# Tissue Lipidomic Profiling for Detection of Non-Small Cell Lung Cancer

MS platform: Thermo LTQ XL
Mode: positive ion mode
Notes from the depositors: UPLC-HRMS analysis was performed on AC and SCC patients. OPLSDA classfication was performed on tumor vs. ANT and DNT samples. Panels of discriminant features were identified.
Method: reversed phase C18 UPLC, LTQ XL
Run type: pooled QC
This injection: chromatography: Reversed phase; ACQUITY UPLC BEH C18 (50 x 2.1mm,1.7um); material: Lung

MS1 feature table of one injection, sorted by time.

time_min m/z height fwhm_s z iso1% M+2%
3.67 102.1271 8.1e5 12 - - -
3.67 102.0908 2.6e5 27 - - -
3.86 102.1271 9.3e5 14 - - -
3.86 84.0801 4.1e5 36 - - -
3.86 102.0908 2.4e5 9 - - -
3.94 84.0801 4.1e5 7 - - -
3.98 102.1271 9.2e5 14 - - -
3.98 488.3935 2.9e5 9 1 10 -
4.02 102.0908 2.8e5 16 - - -
4.06 102.1272 8.9e5 9 - - -
4.14 84.0801 4.4e5 21 - - -
4.14 64.0151 2.5e5 7 - - -
4.14 59.0597 2.1e5 10 - - -
4.18 102.1271 9.3e5 7 1 6 -
4.18 121.1219 3.2e5 9 - - -
4.18 102.0908 2.8e5 7 - - -
4.18 612.1620 1.5e5 12 1 26 14
4.22 59.0597 2.2e5 21 - - -
4.26 102.1271 9.5e5 12 1 5 -
4.26 121.1218 3.3e5 9 - - -
4.26 64.0151 2.5e5 7 - - -
4.30 64.0151 2.5e5 9 - - -
4.42 102.1271 9.3e5 23 - - -
4.42 384.3469 3.2e5 142 - - -
4.46 64.0151 2.9e5 22 - - -
4.49 670.4661 1.3e5 11 1 26 -
4.53 776.2323 4.7e5 12 1 57 33
4.53 121.1218 4.2e5 43 - - -
4.53 59.0597 3.8e5 20 - - -
4.60 429.3725 3.2e5 11 1 13 -
4.60 448.3897 1.2e5 14 1 17 -
4.72 102.1272 8.9e5 15 - - -
4.72 84.0801 5.0e5 44 - - -
4.85 512.5026 3.7e6 15 1 34 3
4.85 59.0597 4.5e5 30 - - -
4.85 102.0908 3.3e5 22 - - -
4.85 64.0151 3.0e5 22 - - -
4.85 56.9455 2.2e5 11 - - -
4.97 121.1218 4.1e5 33 - - -
5.03 102.1271 8.9e5 13 - - -
5.03 59.0597 3.1e5 31 - - -
5.13 102.1271 8.5e5 22 - - -
5.13 84.0801 4.8e5 20 1 4 -
5.40 102.1271 8.2e5 17 - - -
5.40 84.0801 5.0e5 27 - - -
5.49 675.5435 2.2e6 28 1 39 -
5.49 102.1271 8.0e5 28 - - -
5.49 678.5063 6.0e5 17 1 19 -
5.68 701.5591 2.6e6 22 1 43 4
5.68 754.5372 6.1e5 22 1 26 -
5.68 84.0801 5.3e5 16 - - -
5.68 830.5674 2.4e5 22 1 36 -
5.77 704.5220 8.2e5 22 1 23 3
5.86 102.1270 1.0e6 33 - - -
5.95 730.5378 4.0e6 22 1 43 5
5.95 64.0150 9.2e5 22 - - -
5.95 59.0596 7.8e5 49 - - -
5.95 81.1720 2.2e5 22 - - -
6.04 806.5694 5.1e6 22 1 49 6
6.04 84.0800 5.8e5 22 - - -
6.04 89.6201 2.8e5 16 - - -
6.04 790.5565 1.3e5 22 1 36 -
6.13 756.5537 3.5e6 54 1 39 -
6.13 121.1217 4.8e5 33 - - -
6.13 237.0910 4.4e5 27 1 4 -
6.13 79.9890 3.1e5 16 - - -
6.13 177.0332 1.6e5 27 - - -
6.22 780.5536 2.8e6 16 1 42 -
6.22 102.1271 1.0e6 53 - - -
6.22 64.0150 9.0e5 16 - - -
6.22 86.7294 1.5e5 27 - - -
6.31 689.5586 1.6e6 22 1 29 -
6.31 692.5197 1.7e5 27 - - -
6.40 783.5727 3.8e6 22 1 17 2
6.40 59.0597 1.1e6 44 1 6 -
6.40 102.1270 9.1e5 46 - - -
6.40 86.9534 4.5e5 22 - - -
6.40 536.1628 1.6e5 20 1 31 -
6.40 902.5726 1.5e5 20 1 48 -
6.40 876.5571 1.2e5 22 - - -
6.49 540.5337 1.4e6 16 1 26 2
6.49 768.5518 2.1e5 20 1 39 -
6.49 718.5355 1.8e5 24 1 30 -
6.58 59.0597 9.4e5 19 1 7 -
6.65 544.4557 1.5e6 18 1 21 -
6.65 719.5683 6.0e5 18 1 27 -
6.65 788.5407 1.3e5 18 1 38 -
6.72 121.1217 5.5e5 30 - - -
6.72 758.5577 1.8e5 54 - - -
6.79 744.5525 8.0e5 16 1 23 7
6.79 84.0800 5.4e5 42 - - -
6.79 740.5194 1.4e5 20 1 38 8
6.85 806.5694 5.8e6 16 1 49 12
6.85 89.6201 3.3e5 16 - - -
6.92 832.5833 5.4e5 16 1 39 8
6.92 764.5418 3.2e5 23 1 35 4
6.99 510.4867 7.9e5 11 1 26 -
6.99 84.0800 5.5e5 39 - - -
6.99 792.5874 1.2e5 15 1 32 -
7.06 790.5566 1.3e5 13 1 41 -
7.17 59.0596 2.2e6 9 - - -
7.17 78.6167 1.8e5 9 - - -
7.21 703.5747 2.6e7 16 1 44 10
7.21 706.5377 8.7e6 16 1 41 5
7.21 78.2875 6.6e5 14 - - -
7.21 78.5053 4.8e5 14 - - -
7.21 78.3989 1.1e5 9 - - -
7.25 59.0597 2.4e6 16 - - -
7.25 536.5006 1.2e5 14 1 34 -
7.28 78.1760 1.2e6 14 - - -
7.32 78.0906 2.0e5 256 - - -
7.40 782.5690 1.6e7 17 1 48 9
7.40 59.0596 3.1e6 11 1 2 6
7.40 86.9533 9.0e5 16 - - -
7.40 87.0648 4.1e5 16 - - -
7.43 59.0597 3.6e6 12 1 2 6
7.47 81.3959 4.9e5 16 - - -
7.47 89.8440 3.0e5 7 - - -
7.47 729.5876 2.1e5 16 1 41 11
7.51 86.9533 4.8e5 5 - - -
7.52 808.5846 6.1e6 11 1 48 7
7.52 89.9554 1.4e5 8 - - -
7.54 81.5074 3.6e5 9 - - -
7.55 732.5535 1.4e7 12 1 45 8
7.55 81.3960 8.3e5 7 - - -
7.55 790.5713 2.8e5 7 1 55 24
7.55 64.0150 1.4e5 13 - - -
7.57 84.2866 4.5e5 3 - - -
7.57 102.0906 4.2e5 84 - - -
7.60 84.3981 5.8e5 3 - - -
7.61 84.2866 1.6e6 3 - - -
7.63 834.5970 2.4e5 11 1 49 -
7.67 758.5236 1.2e5 9 1 44 19
7.68 84.2867 2.5e6 10 - - -
7.68 84.3981 1.2e6 4 - - -
7.68 84.5095 2.5e5 13 - - -
7.68 283.7560 1.4e5 47 - - -
7.68 197.1245 1.2e5 10 - - -
7.70 758.5694 4.3e7 16 1 47 12
7.71 84.2867 2.4e6 4 - - -
7.73 197.1261 1.1e5 10 - - -
7.74 59.0597 1.6e6 15 - - -
7.74 758.5140 1.2e5 13 - - -
7.77 758.5912 3.6e5 15 - - -
7.78 84.2867 2.1e6 4 - - -
7.78 84.3981 1.1e6 9 - - -
7.80 758.5411 2.7e5 16 - - -
7.80 759.6071 1.2e5 15 - - -
7.81 87.2887 3.5e5 5 - - -
7.83 87.1773 7.9e5 7 - - -
7.84 84.2867 1.4e6 5 - - -
7.86 784.5846 1.5e7 14 1 48 9
7.87 59.0597 1.7e6 6 - - -
7.87 87.2888 3.8e5 8 - - -
7.90 740.5215 1.5e6 9 1 33 6
7.91 836.5400 2.0e5 15 1 50 -
7.94 102.0906 4.0e5 8 - - -
7.96 59.0597 1.4e6 7 - - -
7.96 84.0800 5.3e5 6 - - -
7.97 102.1270 4.0e5 11 - - -
7.99 766.5375 1.8e6 10 1 34 6
7.99 59.0596 1.3e6 4 - - -
7.99 818.6025 2.0e5 11 1 56 -
8.05 705.5902 5.1e6 11 1 41 5
8.05 59.0597 1.2e6 4 - - -
8.05 102.0906 4.2e5 4 - - -
8.05 78.4000 2.9e5 11 - - -
8.06 810.5993 1.3e6 10 - - -
8.06 524.5011 1.5e5 10 1 28 -
8.08 690.5409 1.4e5 10 - - -
8.09 808.5835 8.5e5 14 1 32 4
8.09 102.0906 3.7e5 3 - - -
8.12 59.0597 1.3e6 4 - - -
8.12 84.0800 5.4e5 6 - - -
8.13 85.1761 3.3e5 4 - - -
8.16 84.0800 5.5e5 4 - - -
8.18 748.5269 1.6e6 11 1 34 6
8.18 904.5887 6.2e5 18 - - -
8.18 61.0640 1.2e5 18 - - -
8.21 766.5742 8.0e6 13 1 48 7
8.21 59.0596 1.7e6 5 - - -
8.21 85.2876 2.0e5 11 - - -
8.22 85.1761 4.5e5 8 - - -
8.22 102.0906 4.0e5 11 - - -
8.25 610.1820 6.5e5 11 1 31 19
8.25 905.5912 2.4e5 18 - - -
8.26 720.5533 3.4e6 13 1 32 5
8.26 59.0597 1.4e6 5 - - -
8.26 774.5402 2.2e5 15 - - -
8.26 80.0626 1.8e5 12 - - -
8.29 87.2888 1.6e5 15 - - -
8.32 716.5213 9.6e5 11 1 33 7
8.32 717.5887 7.0e5 12 1 35 -
8.34 792.5885 1.2e6 13 1 37 7
8.34 102.0906 4.2e5 9 - - -
8.38 84.0800 5.3e5 8 - - -
8.38 102.1270 3.6e5 13 - - -
8.38 740.5408 1.3e5 17 1 45 -
8.41 810.5994 1.4e6 12 1 33 7
8.43 742.5375 2.1e6 11 1 35 5
